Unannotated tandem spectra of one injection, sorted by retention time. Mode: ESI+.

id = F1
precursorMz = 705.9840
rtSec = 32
m/z 84.0836: 55
m/z 177.9781: 37
m/z 224.0057: 37
m/z 229.9529: 38
m/z 312.9537: 37
m/z 328.9535: 42
m/z 342.9702: 73
m/z 353.9425: 42
m/z 416.9487: 42
m/z 492.8358: 33
m/z 493.3838: 47
m/z 514.4378: 48
m/z 562.0077: 42
m/z 602.0314: 117
m/z 603.0276: 57
m/z 623.0544: 43
m/z 626.1050: 48
m/z 639.4191: 38
m/z 643.4109: 50
m/z 644.0117: 1000
m/z 645.0126: 113
m/z 646.0312: 55

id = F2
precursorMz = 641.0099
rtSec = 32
m/z 248.9209: 126
m/z 288.9486: 138
m/z 328.9962: 362
m/z 330.9915: 167
m/z 353.9383: 115
m/z 364.7872: 161
m/z 393.9674: 115
m/z 415.9726: 149
m/z 436.0105: 126
m/z 447.4560: 115
m/z 511.5051: 247
m/z 536.9385: 155
m/z 545.9714: 121
m/z 566.8220: 149
m/z 582.0189: 172
m/z 582.4864: 195
m/z 602.0245: 672
m/z 602.0967: 144
m/z 603.0297: 184
m/z 624.8287: 161
m/z 638.9852: 184
m/z 641.0076: 1000

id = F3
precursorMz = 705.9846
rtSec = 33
m/z 195.0192: 30
m/z 260.9816: 30
m/z 303.9958: 34
m/z 314.1089: 38
m/z 334.0568: 31
m/z 360.9102: 27
m/z 363.1600: 34
m/z 386.8392: 27
m/z 392.0254: 40
m/z 477.9855: 37
m/z 520.0087: 30
m/z 582.0148: 38
m/z 602.0294: 74
m/z 603.0414: 44
m/z 617.9602: 36
m/z 622.0223: 36
m/z 644.0107: 1000
m/z 644.0720: 31
m/z 645.0068: 189
m/z 645.9915: 30
m/z 690.3326: 30
m/z 705.9830: 145

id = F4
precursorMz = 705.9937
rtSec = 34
m/z 191.0293: 31
m/z 214.8660: 27
m/z 243.9324: 31
m/z 248.9063: 32
m/z 270.9298: 26
m/z 289.9500: 35
m/z 309.9597: 35
m/z 321.9403: 26
m/z 362.9126: 30
m/z 470.8806: 27
m/z 518.0101: 27
m/z 599.9101: 32
m/z 602.0335: 68
m/z 622.0650: 40
m/z 640.9990: 28
m/z 643.9219: 54
m/z 644.0095: 1000
m/z 645.0217: 139
m/z 645.9993: 28
m/z 650.0007: 39
m/z 658.0338: 39
m/z 703.9745: 27

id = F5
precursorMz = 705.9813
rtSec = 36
m/z 288.9319: 39
m/z 289.9158: 50
m/z 383.2839: 39
m/z 394.8867: 39
m/z 471.9411: 37
m/z 497.4559: 71
m/z 498.0013: 37
m/z 549.9417: 35
m/z 550.7369: 37
m/z 578.9443: 39
m/z 592.8895: 35
m/z 602.0170: 161
m/z 622.0332: 41
m/z 625.0280: 53
m/z 644.0135: 1000
m/z 644.0948: 41
m/z 645.0128: 131
m/z 645.0705: 50
m/z 646.0073: 69
m/z 669.5937: 39
m/z 672.6306: 39
m/z 705.9839: 184

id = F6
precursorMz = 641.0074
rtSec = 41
m/z 140.0022: 300
m/z 148.0111: 400
m/z 148.9851: 363
m/z 258.9679: 262
m/z 289.9384: 262
m/z 330.9507: 250
m/z 377.0639: 275
m/z 391.9781: 225
m/z 415.9738: 250
m/z 431.9171: 325
m/z 477.9015: 212
m/z 520.0204: 238
m/z 523.7676: 225
m/z 540.0162: 338
m/z 561.0923: 212
m/z 561.9901: 287
m/z 602.0268: 1000
m/z 603.0043: 338
m/z 603.0417: 250
m/z 604.0248: 400
m/z 606.6787: 275
m/z 622.0245: 412

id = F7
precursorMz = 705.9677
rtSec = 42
m/z 186.9632: 22
m/z 254.9587: 26
m/z 331.9397: 34
m/z 341.9895: 24
m/z 540.0048: 26
m/z 548.9650: 21
m/z 582.0155: 22
m/z 592.2932: 35
m/z 594.4632: 21
m/z 602.0245: 54
m/z 622.0338: 80
m/z 642.5258: 35
m/z 643.1773: 21
m/z 644.0103: 1000
m/z 644.9924: 100
m/z 646.0116: 39
m/z 662.0087: 21
m/z 685.9508: 38

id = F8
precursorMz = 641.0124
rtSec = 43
m/z 243.9501: 192
m/z 248.9474: 199
m/z 329.9608: 160
m/z 332.9195: 154
m/z 339.0378: 160
m/z 352.9456: 205
m/z 391.9726: 180
m/z 393.9740: 212
m/z 394.9490: 205
m/z 397.9994: 141
m/z 408.9362: 186
m/z 410.9019: 147
m/z 431.4141: 173
m/z 447.2703: 231
m/z 452.5211: 154
m/z 479.9825: 147
m/z 507.8989: 154
m/z 520.0324: 180
m/z 537.9476: 160
m/z 571.9784: 180
m/z 602.0167: 1000
m/z 622.0280: 404

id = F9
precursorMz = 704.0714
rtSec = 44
m/z 82.9437: 24
m/z 86.0933: 31
m/z 112.9849: 27
m/z 278.9085: 30
m/z 320.0003: 29
m/z 390.9289: 30
m/z 410.9408: 25
m/z 427.8196: 25
m/z 561.8392: 27
m/z 600.2529: 25
m/z 601.9980: 31
m/z 609.9817: 27
m/z 622.0275: 101
m/z 623.0260: 30
m/z 640.9516: 25
m/z 642.0090: 37
m/z 644.0121: 1000
m/z 645.0139: 217
m/z 646.0104: 27
m/z 647.0126: 25
m/z 650.0042: 29
m/z 685.0240: 35

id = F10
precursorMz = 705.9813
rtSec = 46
m/z 82.9457: 21
m/z 83.0221: 21
m/z 297.0897: 25
m/z 301.9363: 34
m/z 306.9464: 28
m/z 344.8869: 26
m/z 350.8806: 26
m/z 424.7933: 21
m/z 487.9564: 36
m/z 497.9297: 21
m/z 570.9120: 23
m/z 582.0182: 24
m/z 594.7892: 25
m/z 622.3219: 38
m/z 624.0592: 27
m/z 641.4960: 21
m/z 644.0085: 1000
m/z 645.0179: 187
m/z 646.0035: 31
m/z 685.9828: 47
m/z 698.0049: 28
m/z 705.9868: 219

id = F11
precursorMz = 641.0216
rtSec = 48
m/z 226.9498: 442
m/z 247.9271: 953
m/z 273.9969: 767
m/z 281.9908: 581
m/z 289.9774: 512
m/z 374.0286: 581
m/z 376.9362: 628
m/z 428.9775: 605
m/z 442.9537: 442
m/z 459.9845: 418
m/z 465.9673: 442
m/z 495.9809: 605
m/z 509.5363: 698
m/z 518.0075: 698
m/z 522.0159: 883
m/z 556.2068: 395
m/z 602.0165: 1000
m/z 602.9125: 628
m/z 619.9354: 628
m/z 623.0250: 558
m/z 624.0355: 651
m/z 634.4379: 442

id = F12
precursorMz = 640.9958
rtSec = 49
m/z 165.0324: 313
m/z 232.9216: 178
m/z 254.9359: 251
m/z 332.9336: 123
m/z 368.8219: 110
m/z 371.9760: 147
m/z 423.1071: 147
m/z 435.0954: 110
m/z 445.0401: 123
m/z 450.9195: 117
m/z 455.9896: 270
m/z 516.9412: 172
m/z 521.9805: 135
m/z 531.9101: 123
m/z 554.9893: 135
m/z 561.9793: 135
m/z 562.0189: 135
m/z 582.0145: 117
m/z 602.0199: 902
m/z 602.9739: 123
m/z 603.0233: 166
m/z 641.0034: 1000

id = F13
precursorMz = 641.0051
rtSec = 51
m/z 83.0218: 69
m/z 130.9346: 76
m/z 182.9689: 76
m/z 198.9347: 110
m/z 210.9705: 86
m/z 212.9157: 72
m/z 246.9195: 69
m/z 247.9332: 127
m/z 248.0230: 110
m/z 281.9736: 79
m/z 310.9312: 103
m/z 345.9821: 72
m/z 376.9595: 93
m/z 395.9651: 86
m/z 540.0090: 86
m/z 602.0174: 467
m/z 602.3839: 113
m/z 603.0314: 107
m/z 604.0240: 76
m/z 622.0289: 103
m/z 622.9875: 82
m/z 641.0009: 1000

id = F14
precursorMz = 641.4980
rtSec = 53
m/z 210.9546: 113
m/z 291.9843: 269
m/z 293.9278: 170
m/z 300.9546: 156
m/z 319.0549: 191
m/z 346.9013: 128
m/z 373.9601: 213
m/z 394.7999: 149
m/z 395.9598: 135
m/z 403.8796: 149
m/z 412.9701: 142
m/z 455.9878: 121
m/z 496.9031: 241
m/z 499.9956: 121
m/z 527.8555: 234
m/z 536.0392: 163
m/z 540.0169: 291
m/z 597.9818: 184
m/z 601.9559: 163
m/z 602.0179: 1000
m/z 603.0402: 128
m/z 617.9665: 121

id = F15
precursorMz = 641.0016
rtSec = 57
m/z 279.0023: 86
m/z 286.9271: 98
m/z 301.0683: 86
m/z 366.8947: 143
m/z 369.9443: 94
m/z 393.9619: 111
m/z 396.9591: 135
m/z 414.9691: 90
m/z 455.9947: 172
m/z 461.0657: 90
m/z 473.9844: 90
m/z 518.3148: 94
m/z 523.0085: 107
m/z 562.0165: 135
m/z 584.0319: 102
m/z 602.0063: 172
m/z 602.0425: 139
m/z 603.0295: 123
m/z 618.9828: 115
m/z 622.0284: 197
m/z 637.9612: 107
m/z 641.0042: 1000

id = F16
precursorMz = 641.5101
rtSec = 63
m/z 216.9899: 195
m/z 222.9828: 221
m/z 232.9973: 213
m/z 239.9923: 310
m/z 246.9844: 221
m/z 311.9470: 230
m/z 318.0004: 265
m/z 331.9569: 257
m/z 362.9938: 221
m/z 379.0853: 239
m/z 457.4794: 354
m/z 459.9630: 177
m/z 497.9908: 204
m/z 507.3769: 204
m/z 526.8518: 239
m/z 541.0108: 451
m/z 541.8588: 204
m/z 542.0010: 186
m/z 552.4965: 204
m/z 602.0226: 1000
m/z 602.0707: 407
m/z 641.5063: 584

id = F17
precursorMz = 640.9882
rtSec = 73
m/z 161.9573: 176
m/z 220.9090: 195
m/z 253.9116: 138
m/z 266.9288: 145
m/z 300.9298: 226
m/z 387.0294: 151
m/z 435.9782: 138
m/z 459.2920: 182
m/z 459.9809: 264
m/z 466.9561: 157
m/z 475.8875: 138
m/z 523.0147: 138
m/z 541.9988: 189
m/z 582.0044: 170
m/z 596.3936: 157
m/z 598.8896: 182
m/z 602.0267: 1000
m/z 602.0972: 157
m/z 621.9287: 157
m/z 622.0313: 176
m/z 632.7245: 157
m/z 635.1123: 245

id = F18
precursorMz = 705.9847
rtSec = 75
m/z 82.9432: 56
m/z 184.9434: 28
m/z 262.9357: 31
m/z 304.2132: 37
m/z 311.9694: 56
m/z 316.9196: 32
m/z 386.8721: 25
m/z 413.8398: 25
m/z 443.8537: 44
m/z 499.4727: 29
m/z 532.8921: 31
m/z 582.0271: 40
m/z 602.0356: 111
m/z 603.1022: 41
m/z 617.9840: 32
m/z 621.9720: 27
m/z 622.0319: 86
m/z 644.0113: 1000
m/z 645.0184: 133
m/z 683.9767: 40
m/z 692.1580: 34
m/z 705.9758: 140

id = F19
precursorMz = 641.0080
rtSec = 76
m/z 188.0371: 229
m/z 212.9005: 202
m/z 245.9338: 174
m/z 251.9261: 183
m/z 267.1588: 229
m/z 314.9357: 193
m/z 327.9677: 239
m/z 337.9328: 202
m/z 349.8759: 266
m/z 351.9530: 193
m/z 356.9564: 239
m/z 402.9573: 211
m/z 406.8318: 211
m/z 538.0027: 239
m/z 542.0110: 376
m/z 545.8509: 239
m/z 562.9987: 202
m/z 572.4469: 239
m/z 581.9990: 367
m/z 582.0394: 229
m/z 602.0293: 1000
m/z 633.0017: 202

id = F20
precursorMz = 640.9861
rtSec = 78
m/z 146.0230: 94
m/z 186.9597: 127
m/z 227.9465: 141
m/z 266.9300: 85
m/z 282.1384: 122
m/z 291.2311: 89
m/z 323.9253: 122
m/z 352.9404: 89
m/z 373.9658: 108
m/z 461.9810: 113
m/z 465.9449: 155
m/z 517.9911: 94
m/z 537.9906: 103
m/z 541.9762: 89
m/z 546.5364: 136
m/z 560.9065: 89
m/z 562.0145: 94
m/z 581.9804: 197
m/z 591.9250: 99
m/z 602.0275: 1000
m/z 602.0872: 99
m/z 639.1185: 94

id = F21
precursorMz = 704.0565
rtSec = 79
m/z 84.0877: 52
m/z 254.9268: 41
m/z 266.9370: 36
m/z 274.9327: 33
m/z 355.9917: 50
m/z 360.9714: 34
m/z 388.4351: 47
m/z 393.9656: 66
m/z 468.4416: 45
m/z 539.9904: 52
m/z 542.0010: 47
m/z 558.9031: 36
m/z 602.0252: 146
m/z 620.9120: 34
m/z 621.8591: 34
m/z 622.0223: 133
m/z 644.0113: 1000
m/z 644.0659: 105
m/z 645.0219: 171
m/z 646.0085: 45
m/z 648.5582: 45
m/z 654.8150: 39

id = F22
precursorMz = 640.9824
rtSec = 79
m/z 212.9118: 135
m/z 246.9184: 108
m/z 248.9336: 162
m/z 269.9361: 86
m/z 311.9712: 97
m/z 333.9542: 103
m/z 338.8795: 92
m/z 393.9688: 195
m/z 408.8904: 92
m/z 454.9946: 97
m/z 456.0054: 135
m/z 457.9577: 97
m/z 499.3275: 178
m/z 501.9843: 124
m/z 503.7686: 135
m/z 520.9922: 119
m/z 541.9946: 86
m/z 582.0335: 92
m/z 602.0223: 1000
m/z 603.0186: 324
m/z 617.9530: 119
m/z 622.0514: 114

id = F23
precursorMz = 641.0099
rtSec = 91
m/z 204.9695: 119
m/z 268.9105: 176
m/z 269.9791: 150
m/z 281.0124: 155
m/z 300.0136: 114
m/z 311.9688: 150
m/z 374.3181: 166
m/z 395.8804: 155
m/z 417.9643: 119
m/z 422.7885: 155
m/z 500.9377: 130
m/z 511.4815: 150
m/z 517.9996: 166
m/z 521.9099: 135
m/z 538.0394: 119
m/z 544.0007: 171
m/z 546.9667: 114
m/z 569.4978: 135
m/z 602.0229: 529
m/z 606.0386: 114
m/z 637.9897: 145
m/z 641.0030: 1000

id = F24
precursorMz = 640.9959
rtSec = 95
m/z 270.9706: 80
m/z 285.9530: 100
m/z 324.9663: 110
m/z 327.9719: 155
m/z 351.0096: 110
m/z 351.9901: 80
m/z 352.0235: 155
m/z 393.9719: 130
m/z 477.9266: 110
m/z 501.9639: 150
m/z 507.9537: 95
m/z 533.8785: 85
m/z 540.0352: 100
m/z 543.4920: 105
m/z 571.2764: 85
m/z 582.0278: 180
m/z 598.2322: 240
m/z 600.8198: 95
m/z 602.0214: 1000
m/z 603.0410: 80
m/z 637.9744: 185
m/z 641.0037: 620

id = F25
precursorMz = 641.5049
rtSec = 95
m/z 185.9441: 234
m/z 219.9366: 196
m/z 232.9233: 206
m/z 243.9330: 168
m/z 371.3059: 243
m/z 389.1909: 187
m/z 412.9109: 206
m/z 436.0475: 178
m/z 440.9793: 393
m/z 443.3540: 280
m/z 446.9071: 262
m/z 473.6977: 215
m/z 475.3015: 187
m/z 512.9587: 309
m/z 513.9417: 355
m/z 555.9436: 187
m/z 561.9960: 374
m/z 582.0072: 178
m/z 602.0224: 1000
m/z 617.9600: 243
m/z 633.9138: 178
m/z 641.5050: 879

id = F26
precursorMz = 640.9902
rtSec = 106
m/z 294.9373: 138
m/z 296.9508: 250
m/z 306.8560: 190
m/z 308.8301: 138
m/z 393.9704: 172
m/z 416.0192: 164
m/z 438.9437: 190
m/z 450.9641: 259
m/z 459.0145: 198
m/z 502.8807: 207
m/z 507.0978: 259
m/z 524.0120: 147
m/z 538.0281: 147
m/z 539.9894: 138
m/z 547.9218: 147
m/z 550.9076: 259
m/z 582.0159: 302
m/z 585.9302: 207
m/z 602.0182: 1000
m/z 603.0258: 147
m/z 622.0337: 224
m/z 640.9989: 828

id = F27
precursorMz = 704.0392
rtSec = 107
m/z 80.9444: 50
m/z 268.9835: 25
m/z 280.9359: 26
m/z 342.9456: 27
m/z 382.9303: 22
m/z 398.9786: 38
m/z 409.8070: 38
m/z 468.7740: 28
m/z 475.8654: 32
m/z 526.9536: 23
m/z 555.0171: 38
m/z 586.8700: 26
m/z 601.9954: 32
m/z 603.0294: 22
m/z 609.8915: 22
m/z 622.0250: 80
m/z 637.9692: 25
m/z 641.0031: 38
m/z 644.0096: 1000
m/z 645.0136: 103
m/z 646.0080: 47
m/z 650.8311: 39

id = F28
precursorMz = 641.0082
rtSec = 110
m/z 90.9662: 197
m/z 162.0247: 232
m/z 227.9663: 223
m/z 230.9265: 214
m/z 250.9362: 241
m/z 291.0015: 223
m/z 315.8992: 241
m/z 353.9559: 205
m/z 358.7873: 223
m/z 373.9610: 420
m/z 428.9480: 214
m/z 462.9472: 223
m/z 470.9722: 268
m/z 501.8690: 241
m/z 512.0137: 241
m/z 527.8580: 259
m/z 538.0223: 295
m/z 539.8184: 188
m/z 582.0206: 197
m/z 602.0338: 1000
m/z 603.0176: 197
m/z 622.0240: 259

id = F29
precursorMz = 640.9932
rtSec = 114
m/z 167.9417: 120
m/z 269.9692: 52
m/z 272.0495: 83
m/z 354.9646: 55
m/z 373.9292: 52
m/z 394.9691: 55
m/z 435.9724: 55
m/z 446.9839: 57
m/z 546.0095: 55
m/z 554.0372: 57
m/z 562.0063: 97
m/z 582.0092: 127
m/z 602.0175: 317
m/z 602.9944: 55
m/z 603.0263: 83
m/z 603.4460: 55
m/z 615.3987: 55
m/z 616.5276: 62
m/z 622.0380: 57
m/z 624.9506: 62
m/z 631.4906: 68
m/z 641.0015: 1000

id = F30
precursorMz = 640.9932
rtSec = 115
m/z 178.9333: 93
m/z 214.0935: 71
m/z 288.9341: 102
m/z 308.1025: 81
m/z 371.9778: 109
m/z 387.0081: 68
m/z 391.9778: 71
m/z 397.4177: 71
m/z 405.8989: 93
m/z 416.9769: 78
m/z 441.9215: 90
m/z 473.9214: 78
m/z 496.1231: 87
m/z 520.9919: 81
m/z 540.0289: 81
m/z 562.0078: 106
m/z 582.0299: 84
m/z 590.5382: 71
m/z 602.0182: 152
m/z 603.0102: 115
m/z 607.9768: 78
m/z 641.0024: 1000

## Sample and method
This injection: blank injection
